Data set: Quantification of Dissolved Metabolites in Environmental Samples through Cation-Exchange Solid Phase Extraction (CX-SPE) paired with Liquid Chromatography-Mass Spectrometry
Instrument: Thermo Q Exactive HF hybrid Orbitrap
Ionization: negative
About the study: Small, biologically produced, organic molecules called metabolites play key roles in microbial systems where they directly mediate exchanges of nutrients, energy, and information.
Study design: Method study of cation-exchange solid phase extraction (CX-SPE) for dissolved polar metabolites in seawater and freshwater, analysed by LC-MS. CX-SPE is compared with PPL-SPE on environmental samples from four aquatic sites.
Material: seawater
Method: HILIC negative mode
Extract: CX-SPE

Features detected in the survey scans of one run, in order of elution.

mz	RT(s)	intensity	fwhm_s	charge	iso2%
109.941	402	4.0e4	18	-	-
78.973	402	4.0e4	20	-	-
420.171	403	5.9e4	77	-	-
459.066	404	6.6e4	7	-	-
61.017	405	1.5e5	8	-	-
136.040	405	1.4e5	11	-	-
155.988	405	6.3e4	12	-	-
283.985	405	5.3e4	14	-	-
257.240	405	4.5e4	45	-	-
413.087	405	4.5e4	13	-	-
122.035	406	2.4e5	13	-	-
100.039	406	1.2e5	299	-	-
94.996	406	4.5e4	47	-	-
201.001	406	2.3e5	10	-	-
422.995	406	1.4e5	10	-	-
211.998	406	1.1e5	17	-	-
212.982	406	1.0e5	25	-	-
304.203	406	7.4e4	11	-	-
227.112	406	7.1e4	21	-	-
304.193	406	5.1e4	14	-	-
622.178	406	4.6e4	9	-	-
504.192	406	4.4e4	18	-	-
191.009	407	3.0e5	16	-	-
79.956	407	2.9e5	13	-	-
373.968	407	2.6e5	11	-	-
261.977	407	1.3e5	12	-	-
156.996	407	9.8e4	18	-	-
451.946	407	9.5e4	11	-	-
118.029	407	8.6e4	11	-	-
401.012	407	7.5e4	8	-	-
167.836	407	5.9e4	25	-	-
150.030	407	4.5e4	7	-	-
188.057	407	4.4e4	9	-	-
200.738	407	4.4e4	10	-	-
95.060	407	4.2e4	10	-	-
216.089	408	8.6e4	11	-	-
158.072	408	7.9e4	4	-	-
142.040	408	5.8e4	10	-	-
166.014	408	5.6e4	18	-	-
243.100	408	4.4e4	34	-	-
108.044	408	4.3e4	28	-	-
189.002	410	1.4e5	15	-	-
191.511	410	6.4e4	18	-	-
257.962	410	4.6e4	10	-	-
119.034	411	1.5e5	31	-	-
213.502	411	5.2e4	5	-	-
124.001	411	4.0e4	8	-	-
189.982	412	6.1e4	10	-	-
215.002	412	5.3e4	14	-	-
258.044	413	1.1e5	10	-	-
231.034	413	4.7e4	11	-	-
130.086	414	1.3e5	14	-	-
131.009	414	5.7e4	10	-	-
168.030	414	4.3e4	17	-	-
72.992	415	1.2e5	131	-	-
100.985	416	3.0e5	110	-	-
225.077	416	4.0e4	14	-	-
167.053	417	1.5e5	17	-	-
266.068	417	5.2e4	11	-	-
202.991	417	3.9e4	17	-	-
161.045	418	3.0e5	15	-	-
123.901	418	1.2e5	109	-	-
107.060	418	7.6e4	17	-	-
183.991	418	6.8e4	13	-	-
193.073	418	5.3e4	7	-	-
137.046	418	4.8e4	8	-	-
242.104	418	4.8e4	8	-	-
184.001	418	4.8e4	14	-	-
178.062	418	4.7e4	12	-	-
176.082	418	4.5e4	31	-	-
237.089	418	4.4e4	8	-	-
189.088	418	4.3e4	4	-	-
79.029	418	4.2e4	9	-	-
250.145	418	4.0e4	10	-	-
215.129	419	1.2e5	16	-	-
188.057	419	5.3e4	25	-	-
148.062	419	4.3e4	19	-	-
84.027	420	4.3e4	19	-	-
139.014	420	4.1e4	21	-	-
215.897	420	4.1e4	10	-	-
79.956	421	2.6e5	10	-	-
198.501	421	5.2e4	15	-	-
124.971	421	4.7e4	27	-	-
116.934	422	1.9e5	68	-	-
233.013	422	6.7e4	11	-	-
61.017	422	4.9e4	22	-	-
139.965	423	1.5e5	6	-	-
199.007	423	9.4e4	8	-	-
179.057	423	6.1e4	27	-	-
207.050	423	4.1e4	5	-	-
238.036	424	1.0e5	17	-	-
197.999	425	2.3e5	13	-	-
88.987	425	5.2e4	42	-	-
164.035	426	1.0e5	24	-	-
76.987	427	8.9e4	9	-	-
226.010	427	4.3e4	33	-	-
95.984	428	4.4e4	14	-	-
79.956	429	2.7e5	6	-	-
122.035	429	2.4e5	8	-	-
66.009	429	2.3e5	7	-	-
135.067	429	1.6e5	10	-	-
167.053	429	1.5e5	18	-	-
108.019	429	1.4e5	8	-	-
198.078	429	1.3e5	10	-	-
93.008	429	1.3e5	7	-	-
161.082	429	1.1e5	4	-	-
104.024	429	8.4e4	7	-	-
228.089	429	7.8e4	10	-	-
148.062	429	6.2e4	8	-	-
79.029	429	6.0e4	7	-	-
157.011	429	5.9e4	51	-	-
158.072	429	5.4e4	23	-	-
151.062	429	5.2e4	11	-	-
176.057	429	5.1e4	28	-	-
109.051	429	5.0e4	7	-	-
154.061	429	4.2e4	6	-	-
210.059	430	1.7e5	29	-	-
212.131	430	7.9e4	5	-	-
188.093	430	5.6e4	35	-	-
82.960	430	4.3e4	79	-	-
162.030	430	4.3e4	10	-	-
227.108	430	4.0e4	20	-	-
173.944	431	6.5e4	9	-	-
313.932	431	4.3e4	34	-	-
228.033	432	4.3e4	16	-	-
269.103	432	4.3e4	18	-	-
195.992	432	4.1e4	20	-	-
171.947	433	2.0e5	10	-	-
70.029	433	9.2e4	15	-	-
195.495	433	7.8e4	11	-	-
212.018	433	6.9e4	36	-	-
283.629	433	6.2e4	977	-	-
241.218	433	4.7e4	38	-	-
152.035	433	4.5e4	25	-	-
114.935	434	3.1e5	49	-	-
140.986	434	2.2e5	57	-	-
141.001	434	1.4e5	51	-	-
132.867	434	1.1e5	179	-	-
216.014	434	4.5e4	8	-	-
107.037	434	4.2e4	23	-	-
117.091	434	4.0e4	17	-	-
99.044	434	4.0e4	73	-	-
204.486	434	3.9e4	21	-	-
242.013	435	8.1e4	13	-	-
166.017	435	6.1e4	16	-	-
78.973	435	4.7e4	96	-	-
127.075	435	3.9e4	42	-	-
199.097	435	8.0e4	27	-	-
155.009	435	3.9e4	18	-	-
79.956	436	2.6e5	10	-	-
194.994	437	3.1e5	21	-	-
123.901	437	1.3e5	26	-	-
215.021	437	6.2e4	12	-	-
158.035	437	4.2e4	11	-	-
108.019	438	1.0e5	7	-	-
130.087	438	6.5e4	16	-	-
137.046	438	4.6e4	33	-	-
94.963	438	4.3e4	11	-	-
167.053	439	1.5e5	23	-	-
328.156	439	5.6e4	28	-	-
222.994	439	4.0e4	20	-	-
200.173	439	3.9e4	9	-	-
122.035	440	2.3e5	8	-	-
146.965	440	8.0e4	47	-	-
108.995	440	3.9e4	24	-	-
61.996	441	3.1e5	21	-	-
131.083	441	1.7e5	11	-	-
61.036	441	5.4e4	46	-	-
165.030	441	5.0e4	15	-	-
88.003	441	4.9e4	69	-	-
165.981	441	4.6e4	9	-	-
103.039	442	1.8e5	22	-	-
255.026	442	1.5e5	16	-	-
355.099	442	1.3e5	61	-	-
124.990	442	1.2e5	10	-	-
136.991	442	9.5e4	120	-	-
212.132	442	7.6e4	23	-	-
421.170	443	5.1e4	29	-	-
227.111	443	4.6e4	9	-	-
115.033	443	4.6e4	9	-	-
190.002	444	6.1e4	24	-	-
209.934	444	4.0e4	19	-	-
149.060	446	2.7e5	14	1	27
122.967	446	1.6e5	52	-	-
144.029	446	6.5e4	20	-	-
94.996	446	5.1e4	53	-	-
95.984	446	5.1e4	6	-	-
228.070	446	4.7e4	19	-	-
122.035	447	2.9e5	6	-	-
175.062	447	2.7e5	5	-	-
186.078	447	2.5e5	10	-	-
66.009	447	2.4e5	4	-	-
95.024	447	2.2e5	10	-	-
162.067	447	2.1e5	6	-	-
177.078	447	2.0e5	4	-	-
135.067	447	2.0e5	6	-	-
90.009	447	2.0e5	6	-	-
93.008	447	1.7e5	6	-	-
144.056	447	1.7e5	9	-	-
146.072	447	1.7e5	9	-	-
